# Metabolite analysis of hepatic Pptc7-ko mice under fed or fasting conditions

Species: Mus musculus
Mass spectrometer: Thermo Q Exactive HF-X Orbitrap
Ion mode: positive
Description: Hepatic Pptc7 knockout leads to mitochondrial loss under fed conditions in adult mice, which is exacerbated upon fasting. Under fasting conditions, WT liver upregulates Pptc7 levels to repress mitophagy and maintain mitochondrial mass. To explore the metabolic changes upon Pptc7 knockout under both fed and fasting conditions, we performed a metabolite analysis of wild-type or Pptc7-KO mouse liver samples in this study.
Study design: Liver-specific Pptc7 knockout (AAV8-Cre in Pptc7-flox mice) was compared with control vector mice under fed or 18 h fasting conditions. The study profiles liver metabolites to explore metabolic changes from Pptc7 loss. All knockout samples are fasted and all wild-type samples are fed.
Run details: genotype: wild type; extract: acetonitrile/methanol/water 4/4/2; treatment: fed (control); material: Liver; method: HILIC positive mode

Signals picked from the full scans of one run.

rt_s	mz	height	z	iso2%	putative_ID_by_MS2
2	136.062	1.2e7	1	-	C5H6N5+
2	105.043	9.1e6	-	-
2	114.066	6.6e6	-	-	C4H8N3O+
2	104.993	4.3e6	-	-
7	685.435	4.1e6	1	-
11	124.087	3.5e6	-	-	C6H10N3+
20	107.967	3.6e6	-	-
27	663.454	5.0e7	1	11	C42H64O4P+
27	670.468	3.8e7	1	-
27	653.441	2.6e7	-	-
27	698.499	2.1e7	1	-
27	680.480	5.3e6	-	-
27	269.226	3.8e6	1	-
28	405.260	9.8e6	-	-
28	531.274	8.8e6	-	-
28	471.105	8.4e6	-	-
28	462.415	8.2e6	-	-
28	411.265	7.4e6	-	-
28	371.101	6.0e6	-	-
28	473.102	4.6e6	-	-
28	367.151	1.3e8	1	-
28	216.142	7.9e7	1	4	C11H22NOS+
28	232.119	6.2e7	1	9
28	297.196	2.3e7	-	-
28	248.114	1.6e7	-	-
28	383.128	1.4e7	-	-
28	345.220	1.4e7	-	-
28	200.164	1.3e7	-	-
28	351.173	1.2e7	-	-
28	264.091	1.1e7	-	-
28	435.217	8.5e6	-	-
28	361.198	7.2e6	-	-
28	451.195	4.8e6	-	-
28	148.025	4.5e6	-	-
28	383.179	4.5e6	-	-
28	130.159	4.1e6	-	-
28	188.056	3.8e6	-	-
28	204.051	3.6e6	-	-
29	392.254	1.1e7	-	-
29	172.079	5.5e6	-	-
29	373.155	4.1e6	-	-
29	376.259	4.1e9	1	3	C21H34N3O3+
29	393.286	2.0e9	1	3
29	398.241	4.3e8	1	3
29	751.511	2.5e8	1	12
29	773.493	2.3e8	1	15
29	768.538	2.1e8	1	14
29	414.215	1.5e8	-	-
29	789.466	2.7e7	1	16
29	407.301	2.2e7	1	-
29	239.118	1.9e7	1	-
29	323.088	1.5e7	1	-
29	434.312	1.5e7	1	-
29	378.052	9.9e6	-	-
29	374.479	9.6e6	-	-
29	375.781	7.6e6	-	-
29	376.731	7.4e6	-	-
29	449.348	5.0e6	1	-
29	463.327	4.9e6	1	-
29	291.194	4.8e6	-	-
29	395.203	4.8e6	-	-
29	391.383	4.4e6	-	-
29	392.776	3.4e6	-	-
30	338.341	8.4e7	1	-
30	421.317	3.0e7	1	-
30	283.057	2.2e7	-	-
30	489.318	8.6e6	1	-
30	259.169	6.9e6	-	-
30	485.289	6.8e6	1	-
30	446.280	5.9e6	-	-
30	447.286	5.2e6	-	-
30	336.003	4.4e6	-	-
30	132.048	3.7e6	-	-
30	505.411	3.4e6	1	-
30	256.263	5.5e7	1	-
30	336.326	3.8e7	1	-
30	352.321	3.5e7	1	-
30	291.976	1.6e7	-	-
30	291.216	1.3e7	-	-
30	284.294	1.0e7	-	-
30	350.305	9.1e6	-	-
30	234.152	8.1e6	-	-
30	394.352	7.1e6	-	-
30	313.198	6.8e6	-	-
30	308.243	6.8e6	-	-
30	368.315	6.3e6	-	-
30	408.368	5.8e6	-	-
30	178.032	5.0e6	-	-
30	291.253	4.9e6	-	-
30	399.307	4.4e6	-	-
30	413.323	3.9e6	-	-
31	242.154	3.5e8	1	-	C16H20NO+
31	210.128	1.4e7	1	-
31	443.334	8.7e6	-	-
31	380.336	8.1e6	-	-
31	617.405	8.0e6	-	-
31	363.310	5.8e6	-	-
31	385.292	5.5e6	-	-
31	531.274	6.5e7	1	7
31	438.379	1.8e7	1	-
